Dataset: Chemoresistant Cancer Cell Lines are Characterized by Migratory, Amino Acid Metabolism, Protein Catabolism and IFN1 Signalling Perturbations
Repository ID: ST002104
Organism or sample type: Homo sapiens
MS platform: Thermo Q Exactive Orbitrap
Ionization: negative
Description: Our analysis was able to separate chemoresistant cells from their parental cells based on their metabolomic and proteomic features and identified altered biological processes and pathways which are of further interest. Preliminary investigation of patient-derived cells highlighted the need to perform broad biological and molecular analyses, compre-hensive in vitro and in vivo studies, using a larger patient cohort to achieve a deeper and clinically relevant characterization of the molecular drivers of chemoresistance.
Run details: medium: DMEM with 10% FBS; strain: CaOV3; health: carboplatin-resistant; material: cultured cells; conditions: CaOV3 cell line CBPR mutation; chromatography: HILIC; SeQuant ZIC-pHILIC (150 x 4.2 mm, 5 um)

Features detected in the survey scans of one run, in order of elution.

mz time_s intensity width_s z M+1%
491.6796 938 1.6e6 9 - -
528.6770 938 1.2e6 11 - -
238.8632 938 1.1e6 12 - -
275.1242 938 1.0e6 11 - -
600.6397 938 9.1e5 8 - -
546.6463 938 9.1e5 9 - -
453.7177 938 8.7e5 8 - -
658.5977 938 8.4e5 25 - -
452.7185 938 8.3e5 8 - -
519.6580 938 7.8e5 7 - -
636.6345 938 7.5e5 5 - -
515.6828 938 7.2e5 6 - -
486.7036 938 7.0e5 4 - -
344.7864 938 6.9e5 5 - -
394.7607 938 6.9e5 6 - -
511.6735 938 6.6e5 8 - -
634.6200 938 6.5e5 13 - -
254.8284 939 4.2e6 10 - -
538.6875 939 2.9e6 9 1 14
146.9828 939 2.5e6 21 - -
596.6459 939 1.8e6 10 - -
598.6430 939 1.8e6 8 - -
424.7388 939 1.1e6 7 - -
427.7463 939 1.1e6 6 - -
294.8239 939 1.0e6 7 - -
456.7252 939 1.0e6 5 - -
638.6332 939 9.3e5 7 - -
338.8366 939 9.0e5 13 - -
476.7130 939 8.8e5 7 - -
518.7259 939 8.5e5 8 - -
428.7447 939 8.3e5 6 - -
470.7196 939 7.7e5 12 - -
481.6948 939 7.7e5 10 - -
582.6757 939 7.0e5 6 - -
509.7078 939 6.3e5 5 - -
535.6753 939 6.0e5 6 - -
422.7420 939 5.9e5 8 - -
704.6075 939 5.5e5 4 - -
480.7284 940 3.6e6 6 - -
202.8860 940 3.1e6 11 - -
482.7256 940 2.3e6 5 - -
478.7321 940 1.8e6 6 - -
128.0350 940 1.6e6 18 - -
300.8369 940 1.6e6 12 - -
474.7130 940 1.5e6 13 - -
580.6744 940 1.4e6 5 - -
451.7488 940 1.2e6 5 - -
536.6912 940 1.2e6 8 - -
644.6519 940 1.0e6 5 - -
452.7482 940 9.4e5 5 - -
398.7672 940 8.8e5 6 - -
475.7523 940 8.6e5 4 - -
646.6494 940 7.5e5 6 - -
684.6447 940 7.4e5 5 - -
389.7843 940 6.5e5 6 - -
494.7480 940 5.8e5 5 - -
420.7734 941 3.2e6 7 1 41
460.7664 941 2.1e6 6 - -
526.7373 941 2.1e6 5 - -
520.7216 941 2.0e6 6 - -
586.6929 941 1.9e6 5 - -
522.7182 941 1.9e6 6 - -
445.7746 941 1.5e6 4 - -
584.6970 941 1.3e6 6 - -
568.7251 941 1.2e6 4 - -
392.7930 941 1.2e6 5 - -
413.7868 941 1.2e6 5 - -
279.9166 941 1.1e6 7 - -
588.6906 941 1.1e6 5 - -
239.9243 941 1.1e6 6 - -
393.7905 941 1.1e6 4 - -
503.7328 941 9.3e5 4 - -
297.8829 941 9.3e5 7 - -
566.7284 941 8.7e5 5 - -
542.6810 941 8.6e5 8 - -
412.7882 941 8.5e5 4 - -
418.7628 941 8.2e5 5 - -
474.7527 941 8.2e5 4 - -
692.6579 941 8.0e5 4 - -
384.8076 941 7.6e5 4 - -
626.6851 941 7.4e5 5 - -
397.7686 941 7.1e5 5 - -
570.7244 941 6.8e5 5 - -
97.9729 941 6.6e5 19 - -
441.7679 941 6.2e5 5 - -
362.8146 941 4.4e6 7 - -
468.7783 941 3.9e6 5 - -
470.7754 941 3.9e6 5 - -
402.8069 941 3.8e6 5 - -
404.8040 941 3.6e6 6 - -
160.9410 941 3.5e6 11 - -
528.7343 941 3.0e6 5 - -
462.7631 941 2.8e6 7 1 25
576.7402 941 2.1e6 4 - -
510.7682 941 2.1e6 5 - -
574.7427 941 2.1e6 5 - -
242.8782 941 1.9e6 7 - -
508.7718 941 1.9e6 4 - -
366.8087 941 1.7e6 5 - -
472.7721 941 1.4e6 5 - -
634.6979 941 1.3e6 5 - -
530.7313 941 1.3e6 5 - -
416.7956 941 1.3e6 4 - -
632.7010 941 1.2e6 5 - -
406.8005 941 1.2e6 5 - -
436.7923 941 1.2e6 5 - -
440.7973 941 1.2e6 5 - -
446.7722 941 1.2e6 5 - -
437.7901 941 1.1e6 3 - -
308.8503 941 1.1e6 6 - -
614.7341 941 1.0e6 5 - -
299.8797 941 1.0e6 5 - -
498.7574 941 9.4e5 4 - -
241.9209 941 8.3e5 6 - -
417.7941 941 8.1e5 5 - -
378.8326 941 8.0e5 4 - -
447.7713 941 7.4e5 4 - -
262.8415 941 7.3e5 11 - -
354.8280 941 6.6e5 6 - -
516.7839 942 4.1e6 5 - -
181.9656 942 4.1e6 7 - -
346.8454 942 3.8e6 5 - -
174.8280 942 3.2e6 10 - -
450.8125 942 2.6e6 5 - -
452.8102 942 2.4e6 5 - -
556.7765 942 2.3e6 4 - -
518.7818 942 2.1e6 4 - -
622.7487 942 2.1e6 4 - -
183.9626 942 2.0e6 5 - -
388.8381 942 1.9e6 5 - -
382.8394 942 1.7e6 5 - -
558.7731 942 1.6e6 4 - -
381.8407 942 1.6e6 5 - -
616.7312 942 1.5e6 4 - -
390.8352 942 1.4e6 5 - -
224.9155 942 1.3e6 8 - -
624.7448 942 1.3e6 4 - -
221.9582 942 1.3e6 7 - -
496.7997 942 1.2e6 5 - -
387.8157 942 1.1e6 4 - -
402.8345 942 1.1e6 4 - -
662.7393 942 1.1e6 4 - -
682.7030 942 1.1e6 5 - -
114.9542 942 9.7e5 9 - -
463.8019 942 9.6e5 4 - -
730.7110 942 9.4e5 5 - -
202.9336 942 9.2e5 6 - -
680.7067 942 9.0e5 5 - -
512.7680 942 8.7e5 5 - -
281.9136 942 8.1e5 5 - -
460.7934 942 7.1e5 4 - -
328.8592 942 6.7e5 5 - -
472.8217 942 6.1e5 4 - -
498.8172 943 4.5e6 6 - -
564.7897 943 4.5e6 5 - -
138.8598 943 2.7e6 9 - -
604.7805 943 2.5e6 6 - -
460.8214 943 2.3e6 6 - -
220.9183 943 2.2e6 7 - -
710.7463 943 2.0e6 5 - -
494.8039 943 1.9e6 5 - -
405.8433 943 1.8e6 5 - -
373.8565 943 1.8e6 3 - -
372.8578 943 1.6e6 5 - -
670.7531 943 1.6e6 5 - -
393.8937 943 1.4e6 5 - -
438.8407 943 1.3e6 6 - -
319.8757 943 1.2e6 5 - -
728.7135 943 1.1e6 5 - -
129.0554 943 1.1e6 24 - -
222.9148 943 8.9e5 7 - -
329.8575 943 8.8e5 4 - -
332.8770 943 8.5e5 5 - -
712.7436 943 8.2e5 5 - -
176.8254 943 7.3e5 10 - -
489.3031 943 6.3e5 12 - -
343.8784 944 4.2e6 5 1 37
436.8438 944 3.7e6 5 - -
330.8796 944 2.8e6 7 - -
376.8645 944 2.6e6 6 - -
414.8615 944 2.2e6 6 - -
287.9297 944 1.7e6 6 - -
327.9223 944 1.4e6 6 - -
776.7175 944 1.3e6 5 - -
418.8558 944 1.3e6 5 - -
542.8078 944 1.2e6 4 - -
377.8625 944 1.2e6 5 - -
860.6999 944 1.1e6 8 - -
131.9830 944 1.0e6 5 - -
816.7095 944 1.0e6 5 - -
365.8735 944 9.5e5 4 - -
608.7908 944 9.0e5 6 - -
499.8567 944 8.9e5 4 - -
234.9807 944 8.7e5 13 - -
264.9080 944 8.4e5 9 - -
433.8863 944 7.6e5 6 - -
395.8917 944 7.2e5 6 - -
289.9269 944 6.8e5 5 - -
520.8259 944 6.8e5 5 - -
652.7845 945 3.6e6 10 - -
